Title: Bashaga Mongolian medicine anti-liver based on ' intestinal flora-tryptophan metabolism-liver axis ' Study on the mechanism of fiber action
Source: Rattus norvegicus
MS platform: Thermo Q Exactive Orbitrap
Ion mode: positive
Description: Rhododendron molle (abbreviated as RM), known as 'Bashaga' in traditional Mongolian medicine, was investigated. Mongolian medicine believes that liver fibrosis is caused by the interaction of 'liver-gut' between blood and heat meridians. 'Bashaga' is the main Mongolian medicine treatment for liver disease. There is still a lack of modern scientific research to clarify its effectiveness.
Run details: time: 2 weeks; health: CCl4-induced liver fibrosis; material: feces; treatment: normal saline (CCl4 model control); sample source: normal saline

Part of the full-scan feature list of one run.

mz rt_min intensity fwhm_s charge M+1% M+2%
533.289 6.92 1.3e5 33 - - -
201.235 6.92 1.3e5 41 - - -
394.278 6.96 1.5e6 9 - - -
369.243 6.96 1.2e6 7 - - -
439.321 6.96 1.0e6 9 1 35 -
281.248 6.96 4.4e5 11 - - -
411.326 6.96 3.8e5 11 1 34 -
689.400 6.96 3.4e5 26 - - -
263.237 6.96 3.1e5 9 - - -
421.309 6.96 3.1e5 11 - - -
417.297 6.96 2.8e5 9 - - -
393.315 6.96 2.7e5 11 - - -
209.096 6.96 2.4e5 7 - - -
526.302 6.96 2.0e5 11 - - -
205.123 6.96 1.2e5 20 - - -
463.282 6.99 7.3e5 9 - - -
455.316 6.99 6.8e5 9 1 31 -
425.342 6.99 6.0e5 11 - - -
443.316 6.99 5.2e5 9 1 37 -
401.342 6.99 4.9e5 9 - - -
359.186 6.99 4.0e5 11 1 30 -
200.201 6.99 3.5e5 13 - - -
331.207 6.99 2.7e5 96 2 46 -
419.352 6.99 1.8e5 11 - - -
632.362 6.99 1.1e5 48 - - -
496.340 7.03 1.2e6 9 1 26 -
459.347 7.03 8.6e5 15 1 28 -
417.337 7.03 8.4e5 11 - - -
112.520 7.03 4.3e5 22 - - -
437.193 7.03 3.1e5 9 - - -
439.284 7.03 3.0e5 13 - - -
184.003 7.03 2.9e5 24 - - -
449.327 7.03 2.5e5 11 - - -
529.342 7.03 1.6e5 13 - - -
123.049 7.03 1.1e5 52 - - -
153.055 7.03 1.0e5 15 - - -
466.335 7.07 1.7e6 9 - - -
386.327 7.07 2.6e5 24 - - -
225.030 7.07 2.1e5 55 - - -
485.250 7.10 7.0e5 11 1 20 -
515.334 7.10 2.8e5 9 - - -
513.355 7.10 2.8e5 15 - - -
130.154 7.10 2.0e5 35 - - -
774.412 7.10 1.6e5 15 - - -
165.128 7.10 1.4e5 17 - - -
116.071 7.10 1.2e5 98 - - -
358.295 7.10 1.1e5 24 - - -
207.175 7.14 1.8e6 9 - - -
138.996 7.14 1.7e6 9 - - -
427.357 7.14 1.6e6 9 - - -
189.164 7.14 1.6e6 9 - - -
263.201 7.14 1.5e6 9 - - -
128.951 7.14 1.3e6 9 - - -
255.232 7.14 1.3e6 7 - - -
203.180 7.14 1.2e6 9 - - -
469.293 7.14 1.2e6 20 - - -
201.164 7.14 1.2e6 9 - - -
149.133 7.14 1.2e6 9 - - -
403.336 7.14 1.1e6 9 - - -
237.221 7.14 1.1e6 7 - - -
245.190 7.14 9.8e5 9 - - -
135.117 7.14 9.3e5 9 - - -
111.985 7.14 9.3e5 9 - - -
411.363 7.14 8.9e5 9 1 27 -
195.175 7.14 8.8e5 9 - - -
215.180 7.14 8.5e5 9 - - -
175.148 7.14 8.3e5 9 - - -
205.159 7.14 8.3e5 13 - - -
233.190 7.14 7.9e5 9 - - -
161.133 7.14 7.8e5 9 - - -
485.324 7.14 7.6e5 11 - - -
249.185 7.14 7.1e5 9 - - -
155.991 7.14 7.1e5 9 - - -
193.159 7.14 6.8e5 9 - - -
177.164 7.14 6.7e5 9 - - -
130.967 7.14 6.4e5 9 - - -
383.331 7.14 6.1e5 11 - - -
326.378 7.14 6.0e5 9 - - -
219.211 7.14 5.8e5 7 - - -
133.101 7.14 5.6e5 9 - - -
159.117 7.14 5.6e5 9 - - -
172.957 7.14 5.5e5 11 - - -
291.232 7.14 5.5e5 9 - - -
112.520 7.14 5.3e5 26 - - -
111.969 7.14 5.2e5 9 - - -
147.117 7.14 5.0e5 9 - - -
145.101 7.14 4.9e5 9 - - -
313.253 7.14 4.8e5 9 - - -
507.232 7.14 4.6e5 9 - - -
231.175 7.14 4.5e5 13 - - -
131.974 7.14 4.5e5 15 - - -
287.201 7.14 4.5e5 9 - - -
167.982 7.14 4.3e5 9 - - -
475.379 7.14 4.3e5 7 - - -
119.086 7.14 4.3e5 9 - - -
109.102 7.14 4.2e5 13 - - -
200.228 7.14 4.2e5 39 - - -
273.221 7.14 4.1e5 9 - - -
117.960 7.14 4.0e5 9 - - -
237.185 7.14 4.0e5 9 - - -
503.371 7.14 3.9e5 9 - - -
217.195 7.14 3.9e5 9 - - -
299.237 7.14 3.7e5 7 - - -
112.967 7.14 3.7e5 148 - - -
409.310 7.14 3.7e5 15 1 44 -
121.102 7.14 3.6e5 9 - - -
890.496 7.14 3.5e5 15 1 33 -
140.951 7.14 3.4e5 9 - - -
173.133 7.14 3.4e5 9 - - -
137.988 7.14 3.3e5 17 - - -
471.310 7.14 3.3e5 11 - - -
181.978 7.14 3.3e5 9 - - -
255.211 7.14 3.2e5 11 - - -
191.180 7.14 3.2e5 9 - - -
317.248 7.14 3.1e5 9 - - -
163.148 7.14 3.1e5 11 - - -
187.148 7.14 3.0e5 11 - - -
213.983 7.14 3.0e5 9 - - -
327.268 7.14 2.9e5 9 - - -
326.196 7.14 2.9e5 13 - - -
200.230 7.14 2.9e5 22 - - -
497.361 7.14 2.9e5 11 - - -
179.986 7.14 2.8e5 26 - - -
259.206 7.14 2.8e5 13 - - -
289.216 7.14 2.6e5 15 - - -
151.112 7.14 2.5e5 13 - - -
495.308 7.14 2.5e5 13 - - -
170.981 7.14 2.4e5 24 - - -
649.377 7.14 2.3e5 7 - - -
271.206 7.14 2.2e5 11 - - -
497.324 7.14 2.2e5 9 - - -
107.086 7.14 2.2e5 17 - - -
547.361 7.14 2.1e5 13 - - -
251.201 7.14 2.1e5 11 - - -
217.159 7.14 1.9e5 26 - - -
316.183 7.14 1.8e5 11 - - -
437.305 7.14 1.7e5 26 - - -
123.117 7.14 1.7e5 24 - - -
516.335 7.14 1.6e5 20 - - -
365.321 7.14 1.6e5 13 - - -
211.004 7.14 1.5e5 46 - - -
101.071 7.14 1.5e5 20 - - -
235.206 7.14 1.4e5 26 - - -
499.340 7.14 1.4e5 13 - - -
155.987 7.14 1.3e5 20 - - -
351.253 7.17 1.2e6 11 - - -
313.274 7.17 1.1e6 11 1 20 -
197.154 7.17 3.2e5 17 - - -
895.450 7.17 2.0e5 11 - - -
347.221 7.21 2.8e5 17 - - -
333.204 7.21 2.6e5 9 - - -
127.039 7.21 1.6e5 15 - - -
459.311 7.21 1.1e5 22 - - -
658.401 7.25 1.8e6 13 1 34 -
683.507 7.25 1.2e6 11 1 40 -
325.237 7.25 5.6e5 15 - - -
728.406 7.25 5.2e5 22 - - -
183.175 7.25 3.6e5 9 - - -
663.356 7.25 3.6e5 11 - - -
407.294 7.25 2.6e5 13 - - -
465.297 7.25 1.6e5 11 - - -
733.361 7.25 1.6e5 33 - - -
253.216 7.25 1.4e5 28 - - -
385.347 7.28 4.3e5 11 1 35 -
367.336 7.28 1.7e5 13 - - -
339.289 7.28 1.4e5 26 - - -
518.322 7.32 8.0e5 7 1 30 -
296.146 7.32 6.3e5 11 - - -
197.001 7.32 1.5e5 24 - - -
310.238 7.32 1.2e5 28 - - -
265.253 7.32 1.2e5 9 - - -
197.081 7.32 1.1e5 11 - - -
109.023 7.36 1.4e6 9 - - -
141.959 7.36 8.1e5 9 - - -
349.235 7.36 7.8e5 11 1 21 -
199.976 7.36 3.6e5 9 - - -
186.956 7.36 1.6e5 26 - - -
443.352 7.39 1.8e6 9 1 32 -
309.243 7.39 5.4e5 13 - - -
407.330 7.39 3.8e5 11 - - -
483.345 7.39 3.7e5 11 1 38 -
473.326 7.39 3.6e5 11 - - -
461.363 7.39 2.2e5 9 - - -
137.060 7.39 1.0e5 61 - - -
311.258 7.43 1.9e6 9 - - -
297.243 7.43 1.2e6 11 1 21 -
293.248 7.43 1.1e6 26 1 20 -
465.165 7.43 1.0e6 7 - - -
460.210 7.43 4.4e5 11 - - -
488.241 7.43 4.1e5 13 - - -
459.347 7.43 4.0e5 11 - - -
186.076 7.43 2.8e5 9 - - -
126.055 7.43 2.4e5 7 - - -
243.211 7.43 2.2e5 13 - - -
433.332 7.43 1.8e5 28 - - -
130.154 7.43 1.7e5 17 - - -
483.308 7.43 1.3e5 22 - - -
428.324 7.43 1.2e5 26 - - -
370.295 7.47 1.1e6 9 - - -
401.342 7.47 9.4e5 9 1 29 -
